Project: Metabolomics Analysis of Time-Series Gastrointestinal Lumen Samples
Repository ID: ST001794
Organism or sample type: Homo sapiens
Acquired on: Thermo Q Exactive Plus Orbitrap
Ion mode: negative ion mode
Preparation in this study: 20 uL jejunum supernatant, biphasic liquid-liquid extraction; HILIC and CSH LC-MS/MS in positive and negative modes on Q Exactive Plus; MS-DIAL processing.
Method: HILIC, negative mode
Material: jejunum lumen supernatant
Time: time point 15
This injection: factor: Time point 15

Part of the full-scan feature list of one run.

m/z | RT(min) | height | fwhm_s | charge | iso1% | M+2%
191.041 | 9.94 | 8.1e4 | 10 | - | - | -
89.023 | 9.94 | 2.9e5 | 3 | - | - | -
191.009 | 9.94 | 1.2e5 | 3 | - | - | -
665.213 | 9.95 | 1.0e5 | 3 | - | - | -
165.039 | 9.95 | 4.6e5 | 4 | - | - | -
232.129 | 9.96 | 1.2e5 | 3 | - | - | -
191.101 | 9.97 | 1.4e5 | 2 | - | - | -
711.219 | 9.97 | 1.7e5 | 3 | 1 | 27 | -
191.105 | 9.99 | 1.5e5 | 2 | - | - | -
405.100 | 9.99 | 5.9e5 | 13 | 1 | 16 | -
259.043 | 9.99 | 3.9e5 | 15 | - | - | -
191.102 | 10.00 | 1.5e5 | 2 | - | - | -
460.178 | 10.00 | 8.4e4 | 2 | 1 | 18 | -
65.013 | 10.00 | 7.9e4 | 36 | - | - | -
135.047 | 10.01 | 4.1e5 | 7 | - | - | -
135.028 | 10.01 | 2.6e5 | 5 | - | - | -
191.006 | 10.02 | 1.8e5 | 14 | - | - | -
112.984 | 10.02 | 4.2e5 | 7 | - | - | -
243.041 | 10.02 | 3.1e5 | 3 | 1 | 6 | 11
290.980 | 10.02 | 7.6e4 | 16 | - | - | -
239.016 | 10.03 | 5.5e5 | 3 | 1 | 7 | 9
311.005 | 10.04 | 1.5e5 | 3 | - | - | -
135.028 | 10.05 | 3.2e5 | 3 | - | - | -
98.954 | 10.05 | 2.0e5 | 1 | - | - | -
133.013 | 10.05 | 1.2e5 | 4 | - | - | -
289.032 | 10.05 | 1.1e5 | 9 | - | - | -
391.104 | 10.05 | 1.1e5 | 3 | 1 | 20 | -
194.926 | 10.06 | 4.2e5 | 2 | - | - | -
191.019 | 10.06 | 3.7e5 | 3 | 1 | 8 | -
289.023 | 10.06 | 3.5e5 | 2 | 1 | 9 | -
216.908 | 10.06 | 3.0e5 | 2 | - | - | -
451.053 | 10.06 | 2.5e5 | 2 | 1 | 19 | 77
439.075 | 10.06 | 7.7e4 | 2 | - | - | -
132.866 | 10.07 | 1.8e5 | 5 | - | - | -
191.009 | 10.07 | 1.0e5 | 3 | - | - | -
355.087 | 10.07 | 4.6e5 | 2 | 1 | 15 | -
308.154 | 10.07 | 8.8e4 | 5 | 1 | 20 | -
405.100 | 10.09 | 2.7e5 | 2 | 1 | 17 | -
322.940 | 10.11 | 1.0e5 | 4 | 1 | 34 | -
246.959 | 10.11 | 7.9e4 | 5 | - | - | -
148.948 | 10.11 | 7.6e4 | 5 | - | - | -
114.987 | 10.12 | 5.5e5 | 1 | 1 | 14 | 17
373.010 | 10.12 | 2.0e5 | 4 | 1 | 35 | 29
386.938 | 10.12 | 1.6e5 | 3 | - | - | -
116.927 | 10.12 | 1.3e5 | 12 | - | - | -
259.030 | 10.12 | 1.3e5 | 10 | - | - | -
262.929 | 10.12 | 1.2e5 | 3 | 1 | 26 | 54
131.983 | 10.12 | 1.0e5 | 4 | 1 | 12 | -
388.935 | 10.12 | 8.3e4 | 2 | 1 | 29 | -
61.987 | 10.12 | 8.0e4 | 10 | - | - | -
387.939 | 10.12 | 7.5e4 | 3 | - | - | -
305.036 | 10.13 | 2.7e5 | 8 | 1 | 17 | -
170.869 | 10.13 | 7.4e4 | 7 | - | - | -
226.965 | 10.13 | 1.4e5 | 8 | - | - | -
96.959 | 10.14 | 3.5e5 | 4 | - | - | -
126.879 | 10.14 | 7.2e4 | 7 | - | - | -
114.987 | 10.16 | 2.5e5 | 4 | - | - | -
132.866 | 10.16 | 1.9e5 | 4 | - | - | -
373.023 | 10.16 | 7.6e4 | 16 | - | - | -
191.105 | 10.18 | 7.9e4 | 4 | - | - | -
89.023 | 10.18 | 2.5e5 | 3 | 1 | 6 | -
96.968 | 10.21 | 1.2e5 | 6 | - | - | -
75.007 | 10.21 | 8.9e4 | 3 | - | - | -
135.047 | 10.22 | 1.7e5 | 11 | - | - | -
112.984 | 10.22 | 3.6e5 | 10 | - | - | -
89.023 | 10.23 | 2.4e5 | 4 | - | - | -
146.937 | 10.23 | 1.6e5 | 19 | - | - | -
549.166 | 10.24 | 2.3e5 | 2 | 1 | 24 | 7
539.137 | 10.24 | 1.4e5 | 2 | 1 | 17 | 33
695.224 | 10.24 | 1.4e5 | 2 | 1 | 32 | 9
191.105 | 10.24 | 9.2e4 | 5 | - | - | -
75.007 | 10.27 | 9.8e4 | 4 | - | - | -
146.937 | 10.28 | 1.7e5 | 4 | - | - | -
331.983 | 10.28 | 8.9e4 | 12 | - | - | -
365.108 | 10.28 | 8.3e4 | 17 | - | - | -
96.968 | 10.28 | 1.2e5 | 4 | - | - | -
191.005 | 10.28 | 9.7e4 | 1 | - | - | -
89.023 | 10.29 | 2.5e5 | 4 | - | - | -
545.150 | 10.29 | 7.3e4 | 11 | 1 | 30 | -
384.122 | 10.30 | 1.9e5 | 11 | 1 | 24 | -
469.202 | 10.30 | 1.8e5 | 3 | 1 | 23 | 3
191.045 | 10.30 | 1.2e5 | 19 | - | - | -
191.047 | 10.30 | 1.4e5 | 9 | - | - | -
96.968 | 10.32 | 1.2e5 | 2 | - | - | -
191.004 | 10.32 | 1.1e5 | 1 | 1 | 6 | -
75.007 | 10.32 | 8.8e4 | 2 | - | - | -
135.047 | 10.33 | 1.7e5 | 8 | - | - | -
316.928 | 10.33 | 1.0e5 | 11 | - | - | -
191.007 | 10.34 | 1.0e5 | 2 | - | - | -
96.959 | 10.35 | 1.2e5 | 5 | - | - | -
191.102 | 10.35 | 1.0e5 | 3 | 1 | 6 | -
135.028 | 10.35 | 9.0e4 | 6 | - | - | -
75.007 | 10.36 | 9.2e4 | 3 | - | - | -
598.185 | 10.36 | 9.0e4 | 2 | 2 | 50 | -
89.023 | 10.36 | 2.4e5 | 2 | - | - | -
146.937 | 10.36 | 1.9e5 | 5 | - | - | -
196.053 | 10.38 | 9.5e4 | 50 | - | - | -
96.968 | 10.38 | 1.1e5 | 3 | - | - | -
89.023 | 10.39 | 2.8e5 | 1 | - | - | -
146.937 | 10.40 | 2.4e5 | 1 | - | - | -
